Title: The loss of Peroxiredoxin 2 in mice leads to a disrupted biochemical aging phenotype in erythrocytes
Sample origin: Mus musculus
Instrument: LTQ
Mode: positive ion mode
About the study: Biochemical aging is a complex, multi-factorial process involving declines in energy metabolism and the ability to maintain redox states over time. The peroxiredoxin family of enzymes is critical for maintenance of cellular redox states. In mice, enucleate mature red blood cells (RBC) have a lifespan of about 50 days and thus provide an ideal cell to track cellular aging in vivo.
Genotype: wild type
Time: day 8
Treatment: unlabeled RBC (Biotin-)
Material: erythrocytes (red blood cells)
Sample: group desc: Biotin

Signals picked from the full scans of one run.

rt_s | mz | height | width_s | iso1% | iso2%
14 | 243.0 | 8.9e3 | 6 | - | -
28 | 411.2 | 7.5e3 | 12 | 40 | 21
32 | 166.9 | 5.8e4 | 4 | - | -
32 | 152.0 | 4.4e4 | 5 | - | -
32 | 149.0 | 3.1e4 | 4 | - | -
32 | 164.2 | 2.3e4 | 4 | - | -
32 | 179.0 | 1.8e4 | 6 | - | -
32 | 134.1 | 1.2e4 | 4 | - | -
32 | 271.0 | 1.2e4 | 4 | - | -
32 | 150.3 | 4.2e4 | 4 | - | -
32 | 394.5 | 3.7e4 | 3 | - | -
32 | 138.1 | 2.4e4 | 4 | - | -
32 | 145.1 | 1.5e4 | 8 | - | -
33 | 234.1 | 3.3e4 | 4 | - | -
33 | 163.1 | 1.6e4 | 5 | - | -
33 | 120.1 | 1.4e4 | 4 | - | -
33 | 280.1 | 1.0e4 | 2 | - | -
33 | 124.0 | 4.4e4 | 4 | - | -
33 | 166.1 | 3.1e4 | 4 | - | -
33 | 121.0 | 2.9e4 | 4 | - | -
33 | 118.3 | 1.3e4 | 4 | - | -
33 | 235.1 | 1.2e4 | 4 | - | -
33 | 154.0 | 1.0e4 | 8 | - | -
33 | 162.1 | 8.0e3 | 6 | - | -
34 | 139.0 | 3.6e4 | 4 | - | -
34 | 161.1 | 1.1e4 | 6 | - | -
34 | 195.1 | 1.7e4 | 8 | - | -
35 | 215.1 | 1.1e4 | 6 | - | -
35 | 239.1 | 1.7e4 | 4 | - | -
35 | 289.0 | 1.1e4 | 2 | 22 | -
35 | 356.9 | 1.1e4 | 2 | - | -
35 | 440.7 | 9.9e3 | 4 | 18 | -
35 | 305.0 | 9.8e3 | 3 | - | -
35 | 372.9 | 9.3e3 | 2 | - | -
35 | 273.0 | 1.3e4 | 2 | - | -
35 | 508.7 | 8.6e3 | 4 | - | -
35 | 388.6 | 8.3e3 | 2 | - | -
36 | 206.2 | 1.8e4 | 2 | - | -
36 | 255.1 | 1.5e4 | 9 | - | -
36 | 127.1 | 1.5e4 | 10 | - | -
